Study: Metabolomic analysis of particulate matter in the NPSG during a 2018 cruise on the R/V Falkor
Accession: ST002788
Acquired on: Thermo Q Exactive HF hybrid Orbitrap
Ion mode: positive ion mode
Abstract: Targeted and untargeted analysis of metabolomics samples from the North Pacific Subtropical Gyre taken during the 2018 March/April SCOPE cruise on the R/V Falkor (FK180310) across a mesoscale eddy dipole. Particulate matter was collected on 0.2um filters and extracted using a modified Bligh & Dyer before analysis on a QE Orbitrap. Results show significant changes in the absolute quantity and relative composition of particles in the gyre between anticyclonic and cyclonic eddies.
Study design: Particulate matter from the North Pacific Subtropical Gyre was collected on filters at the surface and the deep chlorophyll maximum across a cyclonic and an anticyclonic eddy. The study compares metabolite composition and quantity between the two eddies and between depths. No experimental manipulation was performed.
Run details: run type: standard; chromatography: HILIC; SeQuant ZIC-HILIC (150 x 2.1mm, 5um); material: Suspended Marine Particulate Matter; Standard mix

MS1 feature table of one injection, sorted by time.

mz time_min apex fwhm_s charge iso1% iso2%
137.984 10.99 4.2e4 37 - - -
128.071 11.01 9.7e4 13 - - -
395.008 11.01 4.0e4 10 - - -
370.963 11.01 3.9e4 13 - - -
157.170 11.01 3.4e4 10 - - -
68.050 11.02 8.4e4 12 - - -
129.091 11.02 5.1e4 31 - - -
223.097 11.02 4.4e4 14 - - -
267.159 11.02 4.2e4 7 - - -
439.995 11.04 1.1e5 196 - - -
208.093 11.04 8.9e4 11 - - -
280.999 11.04 5.5e4 95 - - -
111.067 11.04 5.0e4 33 - - -
146.129 11.04 4.1e4 10 - - -
220.118 11.04 3.5e4 11 - - -
189.076 11.05 5.8e4 15 - - -
105.070 11.05 5.7e4 205 - - -
151.123 11.05 5.5e4 62 - - -
227.306 11.05 4.7e4 21 - - -
153.077 11.05 4.3e4 17 - - -
444.867 11.05 4.3e4 14 - - -
97.001 11.05 4.1e4 20 - - -
272.010 11.05 4.0e4 30 - - -
96.958 11.07 5.6e4 22 - - -
649.882 11.07 5.5e4 40 - - -
192.138 11.07 4.1e4 8 - - -
283.154 11.07 3.9e4 14 - - -
223.021 11.07 3.5e4 7 - - -
160.097 11.07 3.4e4 11 - - -
139.098 11.07 3.2e4 7 - - -
106.038 11.08 7.3e4 298 - - -
336.326 11.08 4.1e4 14 - - -
243.016 11.10 1.1e5 231 - - -
274.274 11.10 5.4e4 48 - - -
89.060 11.10 3.7e4 15 - - -
394.007 11.11 9.8e4 34 - - -
140.067 11.11 8.3e4 222 - - -
126.078 11.11 4.0e4 12 - - -
174.112 11.11 3.8e4 11 - - -
496.918 11.11 3.2e4 10 - - -
172.097 11.13 8.9e4 15 - - -
90.526 11.13 4.0e4 17 - - -
211.097 11.13 3.9e4 8 - - -
350.181 11.13 3.3e4 11 - - -
366.212 11.13 3.3e4 8 - - -
142.048 11.14 7.2e4 56 - - -
395.550 11.14 6.8e4 27 - - -
198.996 11.14 4.4e4 26 - - -
138.103 11.14 4.3e4 16 - - -
114.103 11.14 4.1e4 22 - - -
437.560 11.14 4.0e4 9 - - -
285.170 11.14 3.5e4 12 - - -
168.102 11.14 3.3e4 9 - - -
112.087 11.16 6.0e4 13 - - -
151.098 11.16 5.0e4 31 - - -
150.091 11.16 4.8e4 19 - - -
156.102 11.16 4.7e4 7 - - -
832.101 11.16 3.9e4 5 - - -
139.087 11.16 3.9e4 6 - - -
163.112 11.16 3.1e4 4 - - -
416.978 11.17 8.1e4 50 - - -
237.911 11.17 6.2e4 168 - - -
183.994 11.17 5.9e4 187 - - -
169.122 11.17 5.1e4 22 - - -
399.969 11.17 4.8e4 17 - - -
128.082 11.17 4.8e4 28 - - -
177.127 11.17 4.0e4 7 - - -
168.050 11.17 3.9e4 7 - - -
137.060 11.17 3.5e4 9 - - -
130.098 11.19 9.1e4 66 - - -
169.046 11.19 7.0e4 12 - - -
456.959 11.19 6.6e4 139 - - -
85.077 11.19 4.9e4 38 - - -
331.962 11.19 4.6e4 34 - - -
267.159 11.19 4.0e4 11 - - -
143.003 11.20 5.8e4 124 - - -
301.165 11.20 4.4e4 7 - - -
171.959 11.20 4.0e4 29 - - -
228.232 11.20 3.3e4 10 - - -
210.072 11.22 7.8e4 13 - - -
238.052 11.22 6.3e4 10 - - -
410.971 11.22 5.4e4 21 - - -
122.940 11.22 4.1e4 29 - - -
180.102 11.22 3.5e4 16 - - -
183.032 11.23 1.1e5 18 - - -
116.118 11.23 8.5e4 42 - - -
250.052 11.23 4.1e4 5 - - -
336.326 11.23 4.1e4 22 - - -
178.083 11.25 6.2e4 279 - - -
119.036 11.25 3.3e4 16 - - -
182.045 11.26 9.3e4 84 - - -
353.981 11.26 8.2e4 68 - - -
241.004 11.26 5.2e4 71 - - -
203.037 11.26 4.7e4 5 - - -
143.070 11.26 3.7e4 13 - - -
222.149 11.26 3.4e4 4 - - -
302.196 11.28 4.8e4 9 - - -
712.878 11.28 4.7e4 7 - - -
88.040 11.29 7.0e4 26 - - -
223.021 11.29 3.7e4 10 - - -
244.155 11.31 4.6e4 17 - - -
115.123 11.31 4.4e4 16 - - -
128.118 11.31 3.8e4 10 - - -
647.883 11.32 5.7e4 22 - - -
199.993 11.32 4.9e4 55 - - -
626.909 11.32 4.6e4 14 - - -
329.964 11.34 9.6e4 141 - - -
228.019 11.34 9.2e4 104 - - -
267.976 11.34 5.0e4 21 - - -
271.974 11.34 4.4e4 7 - - -
364.233 11.34 4.0e4 11 - - -
279.001 11.35 1.0e5 117 - - -
363.089 11.35 1.0e5 31 - - -
454.961 11.35 1.0e5 27 - - -
328.978 11.35 8.6e4 137 - - -
226.034 11.35 8.3e4 68 - - -
327.001 11.35 6.5e4 103 - - -
544.939 11.35 6.3e4 97 - - -
410.971 11.35 6.2e4 18 - - -
103.834 11.35 5.9e4 13 - - -
104.382 11.35 5.8e4 13 - - -
128.082 11.35 5.0e4 4 - - -
351.018 11.35 5.0e4 23 - - -
481.941 11.35 4.8e4 10 - - -
83.039 11.35 4.7e4 18 - - -
148.097 11.35 4.4e4 16 - - -
131.070 11.35 4.1e4 17 - - -
283.154 11.35 4.1e4 14 - - -
172.116 11.35 4.0e4 27 - - -
96.081 11.35 3.6e4 13 - - -
158.154 11.37 4.7e4 7 - - -
169.134 11.37 4.7e4 30 - - -
330.965 11.37 4.1e4 49 - - -
99.092 11.37 3.9e4 8 - - -
154.098 11.37 3.8e4 13 - - -
139.087 11.37 3.7e4 22 - - -
185.032 11.37 3.6e4 4 - - -
499.952 11.38 8.2e4 80 - - -
98.978 11.38 7.2e4 165 - - -
309.991 11.38 6.7e4 66 - - -
225.038 11.38 6.4e4 91 - - -
254.999 11.38 6.1e4 78 - - -
74.531 11.38 6.0e4 49 - - -
376.233 11.38 5.0e4 21 - - -
284.295 11.38 5.0e4 12 - - -
108.056 11.38 4.2e4 24 - - -
104.186 11.38 4.0e4 10 - - -
211.096 11.38 3.9e4 11 - - -
93.041 11.40 5.1e4 18 - - -
136.112 11.40 4.6e4 27 - - -
367.047 11.41 6.9e4 19 - - -
167.154 11.41 4.0e4 18 - - -
105.045 11.41 3.8e4 7 - - -
347.074 11.43 7.2e4 18 - - -
60.058 11.43 4.4e4 10 - - -
768.121 11.43 4.0e4 7 - - -
276.181 11.44 4.6e4 228 - - -
151.035 11.46 1.1e5 87 - - -
122.547 11.46 1.0e5 26 - - -
324.202 11.46 6.3e4 92 - - -
543.942 11.46 6.0e4 71 - - -
395.008 11.46 5.2e4 30 - - -
399.969 11.46 4.9e4 6 - - -
294.093 11.46 4.4e4 4 - - -
153.076 11.46 4.1e4 21 - - -
603.894 11.46 3.9e4 13 - - -
187.144 11.46 3.7e4 14 - - -
171.076 11.47 9.9e4 13 - - -
312.017 11.47 5.6e4 32 - - -
144.066 11.47 5.4e4 7 - - -
138.103 11.47 5.0e4 6 - - -
224.014 11.47 4.7e4 14 - - -
285.030 11.47 4.3e4 6 - - -
121.065 11.47 4.1e4 6 - - -
128.082 11.47 4.0e4 5 - - -
500.949 11.49 8.6e4 62 - - -
212.053 11.49 5.4e4 8 - - -
146.129 11.49 5.2e4 16 - - -
137.984 11.49 4.2e4 20 - - -
201.044 11.49 3.2e4 8 - - -
354.978 11.50 8.6e4 93 - - -
166.082 11.50 7.6e4 71 - - -
203.037 11.50 5.4e4 13 - - -
440.996 11.50 4.6e4 10 - - -
130.933 11.50 4.2e4 29 - - -
163.075 11.50 3.9e4 9 - - -
253.965 11.50 3.2e4 8 - - -
70.066 11.52 1.1e5 18 - - -
215.164 11.52 5.9e4 139 - - -
231.123 11.52 4.8e4 9 - - -
316.995 11.52 4.5e4 5 - - -
352.015 11.52 3.7e4 8 - - -
398.968 11.53 1.1e5 176 - - -
114.055 11.53 7.3e4 22 - - -
90.526 11.53 6.4e4 18 - - -
152.107 11.53 4.2e4 12 - - -
104.908 11.53 4.2e4 27 - - -
117.102 11.53 3.7e4 4 - - -
196.133 11.53 3.4e4 12 - - -
211.056 11.55 9.2e4 12 - - -
330.061 11.55 8.4e4 13 - - -
252.083 11.55 7.0e4 13 - - -
258.134 11.55 4.0e4 5 - - -
223.133 11.55 3.8e4 35 - - -
126.078 11.55 3.3e4 6 - - -
100.040 11.55 3.1e4 5 - - -
179.054 11.56 9.0e4 75 - - -
111.067 11.56 5.1e4 10 - - -
123.141 11.56 3.8e4 9 - - -
139.098 11.58 5.2e4 19 - - -
156.102 11.59 4.5e4 50 - - -
647.884 11.59 4.5e4 13 - - -
198.996 11.59 3.9e4 10 - - -
117.091 11.59 3.0e4 12 - - -
284.988 11.61 1.0e5 163 - - -
542.940 11.61 8.6e4 81 - - -
209.117 11.61 5.3e4 134 - - -
269.138 11.61 5.2e4 28 - - -
223.097 11.61 4.8e4 10 - - -
169.122 11.61 4.4e4 17 - - -
226.180 11.61 4.2e4 15 - - -
131.070 11.61 4.0e4 8 - - -
331.962 11.61 3.5e4 7 - - -
192.954 11.61 3.4e4 12 - - -
415.982 11.62 7.7e4 35 - - -
462.141 11.62 6.3e4 18 - - -
163.098 11.62 5.7e4 39 - - -
83.039 11.62 5.3e4 22 - - -
74.033 11.62 5.2e4 93 - - -
237.149 11.62 4.7e4 21 - - -
227.309 11.62 4.2e4 10 - - -
149.096 11.62 4.2e4 11 - - -
102.128 11.62 3.4e4 7 - - -
256.264 11.62 3.3e4 8 - - -
370.991 11.64 6.3e4 127 - - -
227.305 11.64 5.5e4 22 - - -
264.144 11.64 5.4e4 26 - - -
151.075 11.64 5.2e4 22 - - -
108.081 11.64 3.9e4 4 - - -
93.041 11.64 3.8e4 11 - - -
627.911 11.64 3.7e4 8 - - -
142.048 11.65 6.9e4 346 - - -
199.993 11.65 4.4e4 27 - - -
310.988 11.67 8.0e4 128 - - -
123.394 11.67 7.7e4 140 - - -
202.040 11.67 6.3e4 127 - - -
184.057 11.67 5.6e4 27 - - -
285.974 11.67 5.6e4 79 - - -
167.154 11.67 4.6e4 28 - - -
89.060 11.67 3.9e4 16 - - -
133.101 11.68 3.9e4 13 - - -
280.002 11.70 5.7e4 169 - - -
298.097 11.70 5.0e4 13 - - -
161.013 11.70 4.7e4 5 - - -
127.017 11.70 3.1e4 6 - - -
99.041 11.73 7.5e4 101 - - -
443.134 11.73 5.1e4 11 - - -
177.127 11.73 4.8e4 19 - - -
289.000 11.73 3.8e4 7 - - -
140.082 11.74 9.8e4 13 - - -
126.103 11.74 5.6e4 73 - - -
96.056 11.74 5.0e4 8 - - -
151.098 11.74 4.8e4 14 - - -
202.180 11.74 4.7e4 13 - - -
112.062 11.74 4.0e4 5 - - -
271.974 11.74 3.8e4 17 - - -
117.102 11.74 3.6e4 7 - - -
112.087 11.76 7.4e4 12 - - -
336.326 11.76 7.1e4 25 - - -
96.958 11.76 5.7e4 12 - - -
149.082 11.76 5.6e4 99 - - -
223.021 11.76 4.7e4 13 - - -
138.066 11.76 4.6e4 76 - - -
151.075 11.76 4.3e4 10 - - -
108.056 11.76 4.0e4 21 - - -
228.232 11.76 3.1e4 8 - - -
201.001 11.77 3.7e4 5 - - -
283.154 11.79 4.0e4 17 - - -
364.233 11.79 3.7e4 10 - - -
246.107 11.80 7.9e4 31 - - -
356.077 11.80 6.7e4 20 - - -
416.555 11.80 4.7e4 23 - - -
136.112 11.80 4.0e4 6 - - -
440.996 11.80 3.5e4 6 - - -
191.957 11.80 3.5e4 5 - - -
163.075 11.82 4.5e4 14 - - -
151.123 11.82 4.4e4 19 - - -
410.971 11.82 4.0e4 10 - - -
228.123 11.82 3.8e4 10 - - -
60.058 11.82 3.1e4 6 - - -
272.009 11.83 5.8e4 15 - - -
229.016 11.83 4.9e4 48 - - -
277.199 11.83 4.3e4 10 - - -
312.016 11.83 4.0e4 38 - - -
149.096 11.83 3.9e4 9 - - -
108.081 11.83 3.8e4 7 - - -
149.060 11.83 3.2e4 6 - - -
111.067 11.85 4.5e4 19 - - -
119.069 11.85 3.9e4 9 - - -
253.143 11.86 6.3e4 74 - - -
197.154 11.86 4.4e4 52 - - -
131.070 11.86 4.2e4 6 - - -
169.134 11.88 3.9e4 13 - - -
197.041 11.89 8.9e4 13 - - -
274.274 11.89 6.7e4 89 - - -
399.064 11.89 6.7e4 22 - - -
88.040 11.89 6.0e4 22 - - -
308.170 11.89 5.7e4 13 - - -
74.531 11.89 5.5e4 15 - - -
255.123 11.89 4.7e4 62 - - -
480.940 11.91 6.1e4 67 - - -
357.070 11.91 5.4e4 19 - - -
166.082 11.91 4.9e4 31 - - -
161.013 11.91 4.4e4 19 - - -
152.128 11.91 4.4e4 14 - - -
170.089 11.91 4.2e4 10 - - -
258.134 11.91 4.0e4 6 - - -
259.008 11.91 3.9e4 8 - - -
285.030 11.91 3.9e4 5 - - -
153.077 11.91 3.4e4 15 - - -
177.055 11.91 3.4e4 5 - - -
396.004 11.91 3.4e4 8 - - -
246.134 11.91 3.1e4 5 - - -
177.051 11.92 5.1e4 12 - - -
399.970 11.92 4.8e4 47 - - -
150.103 11.92 4.3e4 9 - - -
192.954 11.92 4.2e4 30 - - -
332.207 11.92 3.9e4 18 - - -
233.981 11.94 1.0e5 190 - - -
238.067 11.94 7.3e4 12 - - -
112.087 11.94 5.5e4 12 - - -
128.082 11.94 5.3e4 35 - - -
647.884 11.94 5.2e4 11 - - -
89.060 11.94 4.2e4 18 - - -
302.196 11.94 4.2e4 19 - - -
351.018 11.95 4.4e4 15 - - -
364.233 11.95 4.3e4 18 - - -
301.165 11.95 3.9e4 10 - - -
180.062 11.95 3.8e4 6 - - -
285.170 11.95 3.3e4 9 - - -
171.959 11.97 5.4e4 28 - - -
136.112 11.97 4.0e4 28 - - -
285.975 11.98 5.5e4 158 - - -
146.129 11.98 4.7e4 22 - - -
139.087 11.98 4.4e4 27 - - -
133.101 11.98 4.4e4 6 - - -
330.965 11.98 4.1e4 10 - - -
291.032 11.98 3.8e4 7 - - -
96.958 12.00 4.4e4 12 - - -
226.180 12.01 5.7e4 10 - - -
104.908 12.01 4.2e4 17 - - -
88.022 12.01 3.8e4 7 - - -
145.934 12.01 3.2e4 13 - - -
83.018 12.03 1.1e5 190 - - -
129.091 12.03 5.4e4 127 - - -
241.155 12.03 5.3e4 331 - - -
227.305 12.03 4.9e4 100 - - -
136.087 12.03 4.8e4 100 - - -
163.098 12.03 4.1e4 42 - - -
316.995 12.03 3.9e4 9 - - -
306.155 12.03 3.1e4 8 - - -
170.033 12.04 8.4e4 11 - - -
213.149 12.04 5.6e4 114 - - -
171.959 12.06 4.6e4 31 - - -
152.047 12.06 4.5e4 38 - - -
149.096 12.06 4.1e4 21 - - -
151.075 12.06 3.7e4 23 - - -
169.026 12.06 3.7e4 6 - - -
161.096 12.06 3.4e4 9 - - -
122.024 12.07 9.5e4 15 - - -
135.055 12.07 9.3e4 17 - - -
304.993 12.07 6.9e4 17 - - -
167.061 12.09 6.1e4 111 - - -
254.999 12.09 5.6e4 83 - - -
265.012 12.09 5.6e4 4 - - -
185.056 12.09 4.4e4 10 - - -
151.098 12.09 4.1e4 28 - - -
108.056 12.09 3.8e4 7 - - -
123.112 12.09 3.1e4 6 - - -
133.101 12.09 3.0e4 8 - - -
96.056 12.09 3.0e4 6 - - -
85.077 12.10 6.1e4 84 - - -
101.108 12.10 5.0e4 43 - - -
376.233 12.10 5.0e4 24 - - -
97.001 12.10 4.4e4 50 - - -
83.039 12.10 4.4e4 19 - - -
152.128 12.10 3.8e4 4 - - -
187.144 12.12 4.2e4 17 - - -
167.093 12.12 4.0e4 42 - - -
107.061 12.13 9.9e4 13 - - -
199.992 12.13 5.0e4 44 - - -
201.021 12.15 3.9e4 6 - - -
178.023 12.15 3.8e4 9 - - -
96.081 12.15 3.1e4 6 - - -
100.040 12.16 5.6e4 47 - - -
74.531 12.16 4.6e4 33 - - -
149.060 12.16 3.8e4 18 - - -
416.555 12.16 3.8e4 7 - - -
80.980 12.16 3.7e4 19 - - -
86.072 12.18 7.2e4 57 - - -
